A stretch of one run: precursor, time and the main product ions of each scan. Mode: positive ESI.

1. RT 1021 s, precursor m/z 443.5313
261.066 (100), 273.110 (37), 283.112 (33), 311.288 (75), 367.213 (33), 371.119 (31), 382.257 (28), 383.285 (28), 385.190 (53), 387.235 (37), 397.028 (36), 399.171 (77), 426.463 (49), 441.264 (33)

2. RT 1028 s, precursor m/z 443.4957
175.095 (24), 256.254 (36), 261.048 (98), 275.008 (43), 311.316 (34), 318.224 (31), 345.169 (36), 385.374 (60), 389.194 (27), 399.203 (100), 426.290 (26), 427.210 (81), 427.368 (29), 441.366 (30)

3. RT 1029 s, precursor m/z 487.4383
165.058 (24), 264.070 (27), 305.103 (100), 315.143 (38), 427.349 (28), 429.279 (73), 431.280 (36), 438.380 (28), 467.252 (31), 468.302 (39), 469.247 (59), 470.312 (26), 471.229 (57), 485.328 (77)

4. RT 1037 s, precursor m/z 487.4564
230.901 (14), 264.172 (37), 305.108 (100), 315.117 (32), 429.244 (79), 430.201 (20), 441.287 (15), 442.411 (14), 443.264 (18), 467.413 (15), 469.248 (15), 470.280 (22), 471.197 (20), 485.379 (61)

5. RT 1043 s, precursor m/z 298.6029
177.116 (25), 187.082 (9), 252.114 (6), 268.178 (55), 281.094 (100), 282.178 (25)

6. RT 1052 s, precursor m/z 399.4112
147.080 (41), 198.989 (69), 201.141 (13), 217.040 (29), 296.273 (21), 299.032 (100), 299.174 (28), 300.044 (20), 311.322 (69), 341.266 (27), 379.261 (14), 380.190 (40), 381.352 (15), 397.324 (24)

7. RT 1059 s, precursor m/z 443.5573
247.030 (53), 261.075 (100), 271.092 (63), 275.054 (63), 306.772 (68), 331.111 (49), 337.137 (50), 343.119 (71), 353.058 (49), 371.120 (67), 398.961 (82), 399.251 (94), 426.358 (46), 427.264 (67)

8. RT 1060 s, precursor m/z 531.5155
349.129 (71), 383.132 (35), 385.130 (33), 411.238 (40), 429.224 (34), 485.239 (84), 486.116 (33), 487.178 (67), 504.589 (35), 512.292 (63), 513.396 (40), 514.275 (49), 515.275 (96), 529.371 (100)

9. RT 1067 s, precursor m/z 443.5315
261.177 (70), 278.945 (75), 306.846 (64), 311.273 (62), 337.030 (53), 367.263 (57), 380.930 (100), 385.227 (73), 399.048 (86), 401.292 (55), 421.165 (53), 425.349 (68), 426.195 (71), 427.069 (61)

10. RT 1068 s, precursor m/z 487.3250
189.114 (47), 264.128 (50), 305.123 (49), 367.334 (67), 403.284 (67), 429.240 (76), 444.390 (60), 464.566 (55), 466.362 (55), 467.156 (92), 468.339 (57), 469.121 (100), 470.275 (55), 471.324 (52)

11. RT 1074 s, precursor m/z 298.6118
139.991 (17), 180.116 (17), 186.022 (69), 216.990 (20), 225.147 (22), 227.115 (39), 228.147 (50), 247.990 (22), 251.053 (40), 268.209 (43), 276.862 (100), 277.803 (35), 278.876 (54), 280.209 (33)

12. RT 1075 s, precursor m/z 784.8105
447.241 (48), 523.239 (50), 601.493 (100), 603.482 (61), 605.430 (98), 634.960 (42), 675.365 (52), 691.147 (60), 742.648 (42), 764.672 (58), 765.172 (43), 765.758 (56), 772.585 (53), 781.537 (80)

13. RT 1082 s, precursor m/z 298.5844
140.022 (78), 144.026 (71), 159.147 (77), 180.990 (47), 186.116 (54), 210.116 (55), 217.277 (99), 270.272 (60), 277.953 (74), 278.852 (96), 279.145 (100), 280.036 (76), 280.311 (62), 281.052 (85)

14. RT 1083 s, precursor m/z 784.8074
443.241 (71), 599.484 (50), 601.335 (48), 622.834 (55), 643.569 (64), 663.772 (69), 722.486 (74), 739.393 (85), 763.716 (55), 764.269 (91), 776.910 (100), 778.012 (49), 779.542 (66), 781.961 (74)

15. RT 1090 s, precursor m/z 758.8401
324.256 (46), 355.160 (54), 428.915 (57), 502.741 (62), 607.366 (46), 660.609 (47), 677.369 (45), 706.651 (74), 714.146 (54), 716.313 (100), 717.271 (69), 737.429 (47), 739.323 (66), 741.276 (52)

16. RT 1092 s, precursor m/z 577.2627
265.255 (18), 313.095 (19), 393.097 (18), 494.364 (20), 496.246 (23), 521.428 (16), 555.306 (18), 556.196 (20), 558.449 (40), 559.212 (21), 559.752 (21), 564.865 (35), 575.025 (20), 575.338 (100)

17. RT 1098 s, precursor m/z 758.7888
479.289 (64), 503.059 (64), 586.867 (73), 618.428 (53), 623.186 (59), 678.159 (100), 699.268 (59), 710.669 (85), 713.704 (53), 718.689 (63), 722.052 (96), 736.024 (59), 738.751 (54), 739.952 (72)

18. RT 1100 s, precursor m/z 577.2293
351.089 (26), 422.151 (21), 455.275 (31), 456.322 (94), 477.694 (23), 495.274 (22), 496.268 (30), 532.048 (30), 550.673 (26), 554.010 (42), 556.240 (21), 559.331 (44), 566.301 (22), 575.196 (100)

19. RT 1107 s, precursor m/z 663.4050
495.187 (7), 496.225 (7), 543.365 (100), 544.360 (35), 549.203 (6), 551.266 (38), 552.227 (15), 574.089 (5), 607.268 (46), 608.321 (20)

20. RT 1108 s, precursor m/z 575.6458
455.287 (100), 456.172 (10), 456.380 (16), 471.265 (10), 495.327 (31), 496.231 (8), 513.671 (7), 527.842 (14), 530.246 (6), 552.508 (9), 554.619 (6), 555.603 (8), 558.127 (8), 563.902 (7)

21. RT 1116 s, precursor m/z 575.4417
455.309 (100), 456.257 (25), 472.188 (7), 495.314 (21), 513.723 (24), 515.971 (10), 522.367 (8), 527.704 (23), 527.991 (6), 528.693 (10), 533.642 (9), 534.808 (10), 555.334 (7), 556.813 (10)

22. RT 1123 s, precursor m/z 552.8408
361.892 (100), 473.217 (17), 474.152 (14), 490.378 (20), 491.916 (16), 492.210 (13), 492.420 (14), 492.801 (24), 493.656 (26), 494.936 (17), 500.817 (14), 514.554 (18), 523.000 (14), 523.355 (17)

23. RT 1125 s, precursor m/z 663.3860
495.223 (46), 496.201 (31), 543.374 (96), 544.328 (15), 551.240 (94), 551.357 (16), 552.306 (31), 601.655 (14), 607.323 (100), 608.366 (31), 615.683 (17), 616.521 (12), 617.132 (16), 647.380 (17)

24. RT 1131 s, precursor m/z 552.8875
361.872 (100), 455.244 (28), 491.086 (33), 491.722 (39), 492.042 (39), 492.515 (30), 493.677 (23), 494.981 (34), 499.145 (34), 505.729 (32), 522.950 (26), 523.400 (64), 523.912 (34), 535.989 (23)

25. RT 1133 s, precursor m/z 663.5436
495.179 (31), 496.267 (10), 543.339 (28), 551.268 (93), 552.249 (31), 607.278 (100), 608.288 (32), 617.032 (8), 617.540 (11), 617.902 (10), 622.180 (9), 644.613 (9), 645.306 (9), 647.516 (9)

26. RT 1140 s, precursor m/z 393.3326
236.145 (19), 251.139 (33), 267.111 (33), 268.156 (100), 269.178 (51), 297.269 (17), 334.130 (32), 335.102 (38), 368.995 (16), 373.907 (45), 375.912 (27), 376.183 (23), 376.333 (17), 377.279 (21)

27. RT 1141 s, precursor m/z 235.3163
131.123 (27), 157.044 (44), 159.128 (97), 161.120 (31), 185.058 (44), 188.968 (52), 189.161 (43), 191.090 (39), 203.097 (100), 205.069 (40), 216.953 (41), 217.147 (27), 217.989 (39), 221.209 (33)

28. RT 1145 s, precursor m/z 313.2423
111.152 (58), 123.112 (100), 151.168 (43), 156.991 (64), 239.118 (82), 265.848 (46), 266.220 (46), 267.246 (41), 267.964 (72), 268.803 (55), 272.142 (41), 277.116 (42), 284.951 (40), 294.161 (60)

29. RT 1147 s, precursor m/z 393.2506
148.961 (23), 211.134 (17), 235.180 (15), 241.086 (15), 267.149 (28), 268.172 (100), 269.112 (42), 279.035 (18), 281.227 (22), 310.241 (14), 324.147 (14), 335.121 (17), 348.147 (15), 375.324 (25)

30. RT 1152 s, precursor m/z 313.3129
110.084 (24), 111.042 (24), 123.107 (100), 138.021 (23), 163.179 (22), 217.080 (25), 243.209 (22), 257.204 (27), 277.179 (24), 285.208 (22), 288.865 (24), 294.059 (22), 297.240 (25), 310.179 (21)

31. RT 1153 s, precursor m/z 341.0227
110.083 (28), 123.133 (61), 135.166 (31), 173.126 (35), 177.193 (31), 191.226 (31), 195.174 (34), 241.085 (38), 243.065 (29), 244.053 (49), 247.172 (45), 265.136 (31), 285.265 (100), 323.243 (35)

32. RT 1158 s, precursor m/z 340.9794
109.082 (65), 124.959 (40), 189.103 (27), 193.210 (29), 217.167 (37), 243.029 (26), 265.151 (42), 285.264 (56), 294.868 (35), 300.241 (61), 321.990 (26), 322.285 (100), 323.041 (30), 323.710 (54)

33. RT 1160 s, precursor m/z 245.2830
120.024 (44), 152.022 (26), 172.976 (57), 175.062 (42), 175.928 (46), 180.960 (55), 185.052 (15), 186.837 (46), 189.146 (24), 209.084 (24), 217.055 (100), 227.148 (20), 228.902 (31), 229.087 (46)

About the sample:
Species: Fungi
Instrument: amaZon X
Preparation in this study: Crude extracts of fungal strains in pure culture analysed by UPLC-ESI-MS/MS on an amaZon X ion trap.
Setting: root endosphere isolate
Method: UPLC-ESI-MS/MS, amaZon X
Material: crude extract of pure fungal culture
Dataset: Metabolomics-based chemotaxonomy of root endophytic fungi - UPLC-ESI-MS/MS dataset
